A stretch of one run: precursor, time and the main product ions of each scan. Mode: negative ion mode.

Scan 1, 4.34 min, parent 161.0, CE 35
Abundant (over 50%) | 124.9, 160.9
Less abundant (10 to 50%) | 101.1, 143.0
Low abundance (up to 10%) | 58.8, 72.8, 84.9, 89.0, 103.0, 112.9, 116.1, 116.9, 126.1

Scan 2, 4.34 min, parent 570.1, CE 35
Abundant (over 50%) | 347.9
Less abundant (10 to 50%) | 207.1, 304.1, 349.0
Low abundance (up to 10%) | 208.1, 221.2, 305.1, 306.0, 350.1, 388.6, 432.7, 434.7, 487.0, 499.2, 500.6, 502.7, 510.7, 513.0, 523.2, 524.0, 534.6, 542.8

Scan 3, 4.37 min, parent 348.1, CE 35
Abundant (over 50%) | 206.9, 304.1
Less abundant (10 to 50%) | 290.9
Low abundance (up to 10%) | 208.1, 278.9, 281.0, 305.1, 320.8

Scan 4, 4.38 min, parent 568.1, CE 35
Abundant (over 50%) | 348.0
Less abundant (10 to 50%) | 207.0, 304.1, 347.4, 521.8
Low abundance (up to 10%) | 219.1, 245.1, 322.8, 324.9, 379.6, 416.5, 438.7, 482.5, 499.0, 499.9, 500.8, 508.7, 522.8, 532.3, 540.9

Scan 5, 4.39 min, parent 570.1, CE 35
Abundant (over 50%) | 347.8
Less abundant (10 to 50%) | 207.0, 304.0, 348.9, 350.0
Low abundance (up to 10%) | 208.1, 220.8, 305.1, 432.7, 433.7, 448.0, 462.8, 486.9, 500.8, 501.7, 502.6, 513.0, 522.5, 524.6, 535.8, 550.3, 568.2

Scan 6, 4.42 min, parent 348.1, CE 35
Abundant (over 50%) | 207.0, 304.0
Less abundant (10 to 50%) | 290.9
Low abundance (up to 10%) | 208.1, 278.8, 280.9, 305.0

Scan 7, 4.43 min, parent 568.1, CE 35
Abundant (over 50%) | 347.8
Less abundant (10 to 50%) | 207.1, 304.2
Low abundance (up to 10%) | 218.9, 323.0, 324.9, 349.2, 432.3, 432.9, 465.0, 482.7, 499.0, 500.6, 508.9, 509.8, 511.0, 520.8, 521.9, 523.8, 530.1, 548.7, 550.8

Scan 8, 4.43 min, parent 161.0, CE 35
Abundant (over 50%) | 125.0, 160.9
Less abundant (10 to 50%) | 116.8, 130.9
Low abundance (up to 10%) | 78.8, 88.9, 101.0, 113.0, 114.9, 126.2, 132.0, 143.0

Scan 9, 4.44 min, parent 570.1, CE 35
Abundant (over 50%) | 347.8
Less abundant (10 to 50%) | 207.0, 304.2, 348.8, 349.8, 500.9
Low abundance (up to 10%) | 208.1, 220.9, 305.2, 306.2, 416.1, 427.1, 432.6, 434.7, 480.4, 485.3, 502.6, 510.9, 511.7, 512.9, 522.5, 525.0

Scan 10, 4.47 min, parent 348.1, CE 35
Abundant (over 50%) | 206.9, 304.0
Less abundant (10 to 50%) | 290.9
Low abundance (up to 10%) | 208.0, 278.9, 305.1, 320.7

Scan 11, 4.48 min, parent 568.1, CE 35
Abundant (over 50%) | 347.7
Less abundant (10 to 50%) | 207.0, 304.2, 348.8
Low abundance (up to 10%) | 218.9, 316.2, 327.5, 415.9, 432.5, 448.9, 470.9, 477.8, 482.8, 498.8, 499.9, 500.7, 508.9, 510.9, 520.6, 521.8, 522.6, 549.7

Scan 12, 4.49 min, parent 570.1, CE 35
Abundant (over 50%) | 347.8
Less abundant (10 to 50%) | 207.0, 304.1, 348.8, 349.8
Low abundance (up to 10%) | 208.1, 218.8, 221.0, 305.1, 416.6, 433.9, 434.6, 484.3, 497.3, 501.0, 502.6, 510.9, 512.0, 523.0, 523.8, 524.8, 527.1

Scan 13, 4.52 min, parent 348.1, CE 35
Abundant (over 50%) | 207.0, 304.0
Less abundant (10 to 50%) | 290.9
Low abundance (up to 10%) | 208.0, 278.8, 281.0, 291.7, 305.1, 320.9

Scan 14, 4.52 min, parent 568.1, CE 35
Abundant (over 50%) | 347.9
Less abundant (10 to 50%) | 207.0, 304.1
Low abundance (up to 10%) | 161.2, 219.0, 251.0, 264.9, 349.0, 352.9, 450.1, 499.0, 499.9, 500.9, 508.8, 510.9, 521.8, 523.0, 549.5

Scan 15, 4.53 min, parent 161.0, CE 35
Abundant (over 50%) | 125.0, 161.0
Low abundance (up to 10%) | 71.2, 84.9, 88.9, 112.9, 116.2, 117.1, 117.9, 126.2, 131.0, 141.9, 142.8

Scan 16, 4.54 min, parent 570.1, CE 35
Abundant (over 50%) | 347.8
Less abundant (10 to 50%) | 206.9, 304.1, 348.8
Low abundance (up to 10%) | 207.9, 221.1, 305.3, 306.2, 349.8, 427.0, 434.8, 460.9, 476.0, 484.6, 486.8, 500.2, 501.0, 502.7, 512.5, 522.6, 523.5, 524.7

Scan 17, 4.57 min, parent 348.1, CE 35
Abundant (over 50%) | 207.0, 304.0
Less abundant (10 to 50%) | 290.9
Low abundance (up to 10%) | 208.1, 278.9, 280.7, 305.0

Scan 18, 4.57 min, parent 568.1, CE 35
Abundant (over 50%) | 347.9
Less abundant (10 to 50%) | 207.1, 304.1
Low abundance (up to 10%) | 208.2, 218.9, 223.0, 305.2, 349.1, 416.8, 430.6, 431.4, 432.8, 454.9, 460.7, 484.8, 498.8, 500.1, 501.0, 508.8, 510.9, 521.7, 522.8

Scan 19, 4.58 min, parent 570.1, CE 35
Abundant (over 50%) | 347.7
Less abundant (10 to 50%) | 207.0, 304.1, 348.8
Low abundance (up to 10%) | 208.0, 220.8, 305.0, 349.8, 433.7, 435.0, 456.2, 479.2, 500.7, 501.9, 502.7, 503.4, 506.2, 513.0, 522.5, 523.5, 524.9, 552.6

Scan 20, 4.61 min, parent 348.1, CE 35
Abundant (over 50%) | 207.0, 304.0
Less abundant (10 to 50%) | 290.8
Low abundance (up to 10%) | 208.1, 278.8, 280.9, 300.9, 305.0

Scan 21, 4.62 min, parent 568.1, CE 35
Abundant (over 50%) | 348.0, 548.8
Less abundant (10 to 50%) | 304.1, 386.8, 451.9, 452.9, 453.9, 455.0, 497.9, 498.9, 499.9, 500.8, 519.9, 520.7, 521.7, 522.8, 549.7, 550.8
Low abundance (up to 10%) | 207.0, 219.0, 477.8, 538.4

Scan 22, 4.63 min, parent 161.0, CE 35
Abundant (over 50%) | 115.9, 117.0
Less abundant (10 to 50%) | 160.9
Low abundance (up to 10%) | 115.0, 117.9, 125.0, 125.9, 127.0, 131.9, 133.0, 142.0

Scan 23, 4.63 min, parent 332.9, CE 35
Abundant (over 50%) | 274.9
Less abundant (10 to 50%) | 275.8
Low abundance (up to 10%) | 142.9, 218.9, 263.9, 265.0, 286.8, 288.9, 305.0

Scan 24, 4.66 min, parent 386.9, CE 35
Abundant (over 50%) | 272.8
Less abundant (10 to 50%) | 273.9
Low abundance (up to 10%) | 270.9, 340.9

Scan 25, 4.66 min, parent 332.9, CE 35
Abundant (over 50%) | 274.9
Less abundant (10 to 50%) | 275.9
Low abundance (up to 10%) | 143.0, 218.9, 231.0, 265.0, 287.0, 288.7, 289.7, 305.0

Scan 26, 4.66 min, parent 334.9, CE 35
Abundant (over 50%) | 276.9
Less abundant (10 to 50%) | 275.9, 277.8
Low abundance (up to 10%) | 143.0, 144.0, 219.0, 220.9, 266.9, 275.1, 289.9, 290.8, 306.1, 306.9

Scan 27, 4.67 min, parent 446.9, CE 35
Abundant (over 50%) | 332.9
Less abundant (10 to 50%) | 333.8
Low abundance (up to 10%) | 240.9, 262.9, 265.0, 275.0, 334.9, 357.0, 378.8, 388.8, 389.8, 400.8, 401.8

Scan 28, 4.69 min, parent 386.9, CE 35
Abundant (over 50%) | 272.8
Less abundant (10 to 50%) | 273.9
Low abundance (up to 10%) | 271.0

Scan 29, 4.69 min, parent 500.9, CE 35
Abundant (over 50%) | 386.8
Less abundant (10 to 50%) | 272.8, 273.9, 387.7
Low abundance (up to 10%) | 159.0, 384.9, 454.9, 480.9

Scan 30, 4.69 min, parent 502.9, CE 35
Abundant (over 50%) | 272.9, 386.8
Less abundant (10 to 50%) | 273.8, 275.0, 387.8, 388.8, 389.7
Low abundance (up to 10%) | 159.0, 275.9

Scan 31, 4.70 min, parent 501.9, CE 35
Abundant (over 50%) | 272.9, 386.8
Less abundant (10 to 50%) | 273.8, 274.9, 387.8, 388.8
Low abundance (up to 10%) | 158.9, 384.9

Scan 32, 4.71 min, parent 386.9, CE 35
Abundant (over 50%) | 272.9
Less abundant (10 to 50%) | 273.9
Low abundance (up to 10%) | 271.0

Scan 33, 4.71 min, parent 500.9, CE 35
Abundant (over 50%) | 386.8
Less abundant (10 to 50%) | 272.9, 273.9, 387.9
Low abundance (up to 10%) | 158.9, 228.9, 384.9

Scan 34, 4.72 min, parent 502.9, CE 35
Abundant (over 50%) | 386.8, 387.8
Less abundant (10 to 50%) | 272.9, 273.9, 275.0, 388.8, 389.9
Low abundance (up to 10%) | 159.0, 276.0

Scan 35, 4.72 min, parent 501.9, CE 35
Abundant (over 50%) | 272.9, 386.8
Less abundant (10 to 50%) | 273.9, 387.8, 388.9
Low abundance (up to 10%) | 159.0, 274.9, 384.8

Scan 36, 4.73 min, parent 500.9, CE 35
Abundant (over 50%) | 386.8
Less abundant (10 to 50%) | 272.9, 273.9, 386.2, 387.8
Low abundance (up to 10%) | 159.0, 384.9

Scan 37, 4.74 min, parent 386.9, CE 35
Abundant (over 50%) | 272.9
Less abundant (10 to 50%) | 273.9

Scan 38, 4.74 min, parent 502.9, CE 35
Abundant (over 50%) | 386.8
Less abundant (10 to 50%) | 272.9, 273.9, 274.9, 387.8, 388.8, 389.8
Low abundance (up to 10%) | 158.9, 276.0

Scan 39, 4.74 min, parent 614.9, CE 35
Abundant (over 50%) | 500.7
Less abundant (10 to 50%) | 386.8, 501.8
Low abundance (up to 10%) | 272.9, 273.8, 387.8, 499.0

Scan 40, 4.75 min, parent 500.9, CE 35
Abundant (over 50%) | 386.7
Less abundant (10 to 50%) | 272.9, 274.0, 387.8
Low abundance (up to 10%) | 158.9, 228.9, 384.9

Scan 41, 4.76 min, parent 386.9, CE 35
Abundant (over 50%) | 272.9
Less abundant (10 to 50%) | 274.0

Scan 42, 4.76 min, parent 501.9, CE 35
Abundant (over 50%) | 386.7
Less abundant (10 to 50%) | 272.9, 273.9, 387.8, 388.8
Low abundance (up to 10%) | 159.1, 274.9

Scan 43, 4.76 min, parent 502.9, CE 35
Abundant (over 50%) | 272.9, 386.8, 388.8
Less abundant (10 to 50%) | 273.9, 274.9, 387.8, 389.9
Low abundance (up to 10%) | 159.0, 276.0

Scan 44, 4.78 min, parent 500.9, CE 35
Abundant (over 50%) | 386.7
Less abundant (10 to 50%) | 272.9, 387.8
Low abundance (up to 10%) | 158.9, 273.9, 384.8

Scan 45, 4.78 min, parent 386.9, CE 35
Abundant (over 50%) | 272.8
Less abundant (10 to 50%) | 273.9

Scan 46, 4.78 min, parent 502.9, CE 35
Abundant (over 50%) | 386.8
Less abundant (10 to 50%) | 272.9, 273.9, 275.0, 387.8, 388.8, 389.8
Low abundance (up to 10%) | 159.0, 275.8

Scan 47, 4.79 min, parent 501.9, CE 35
Abundant (over 50%) | 386.8
Less abundant (10 to 50%) | 272.9, 273.9, 387.7, 388.8
Low abundance (up to 10%) | 158.9, 275.0

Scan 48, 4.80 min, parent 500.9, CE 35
Abundant (over 50%) | 386.8
Less abundant (10 to 50%) | 272.9, 387.8
Low abundance (up to 10%) | 158.9, 228.9, 274.0, 384.9

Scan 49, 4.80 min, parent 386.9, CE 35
Abundant (over 50%) | 272.9
Less abundant (10 to 50%) | 274.0

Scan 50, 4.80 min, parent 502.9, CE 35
Abundant (over 50%) | 272.8, 386.8
Less abundant (10 to 50%) | 273.9, 274.9, 387.8, 388.8, 389.9
Low abundance (up to 10%) | 158.9, 276.0

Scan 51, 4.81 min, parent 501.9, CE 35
Abundant (over 50%) | 386.7
Less abundant (10 to 50%) | 272.9, 273.9, 387.8, 388.8
Low abundance (up to 10%) | 158.9, 275.0

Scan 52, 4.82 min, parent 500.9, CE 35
Abundant (over 50%) | 386.7
Less abundant (10 to 50%) | 272.9, 274.0, 387.8
Low abundance (up to 10%) | 159.0, 384.9

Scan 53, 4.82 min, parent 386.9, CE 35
Abundant (over 50%) | 272.8
Less abundant (10 to 50%) | 273.8

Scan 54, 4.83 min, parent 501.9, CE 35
Abundant (over 50%) | 386.7
Less abundant (10 to 50%) | 272.9, 273.9, 387.8, 388.8
Low abundance (up to 10%) | 159.0, 275.0, 384.8

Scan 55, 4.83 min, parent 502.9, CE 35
Abundant (over 50%) | 272.8, 386.7
Less abundant (10 to 50%) | 273.9, 275.0, 387.7, 388.8, 389.7
Low abundance (up to 10%) | 159.0, 276.0

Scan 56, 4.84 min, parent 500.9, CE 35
Abundant (over 50%) | 386.7
Less abundant (10 to 50%) | 272.8, 387.8
Low abundance (up to 10%) | 159.0, 273.9, 384.9

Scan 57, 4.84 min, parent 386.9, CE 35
Abundant (over 50%) | 272.9
Less abundant (10 to 50%) | 273.9
Low abundance (up to 10%) | 271.0

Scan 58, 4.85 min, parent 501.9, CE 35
Abundant (over 50%) | 386.7
Less abundant (10 to 50%) | 272.8, 273.9, 387.7, 388.8
Low abundance (up to 10%) | 159.1, 274.9, 384.9

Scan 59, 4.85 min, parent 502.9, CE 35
Abundant (over 50%) | 386.8
Less abundant (10 to 50%) | 272.8, 273.9, 275.0, 387.7, 388.7, 389.9
Low abundance (up to 10%) | 158.9, 276.0

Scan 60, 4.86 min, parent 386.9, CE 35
Abundant (over 50%) | 272.9
Less abundant (10 to 50%) | 273.9
Low abundance (up to 10%) | 270.9

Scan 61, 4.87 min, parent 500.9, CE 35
Abundant (over 50%) | 386.7
Less abundant (10 to 50%) | 272.9, 387.8
Low abundance (up to 10%) | 159.0, 273.9, 384.8

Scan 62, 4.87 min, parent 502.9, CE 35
Abundant (over 50%) | 386.7, 388.8
Less abundant (10 to 50%) | 272.8, 273.9, 275.0, 387.8, 389.9
Low abundance (up to 10%) | 158.9, 276.0, 457.0

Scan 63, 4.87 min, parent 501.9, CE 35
Abundant (over 50%) | 386.7
Less abundant (10 to 50%) | 272.8, 273.9, 387.7, 388.8
Low abundance (up to 10%) | 158.9, 274.9, 385.0, 454.9
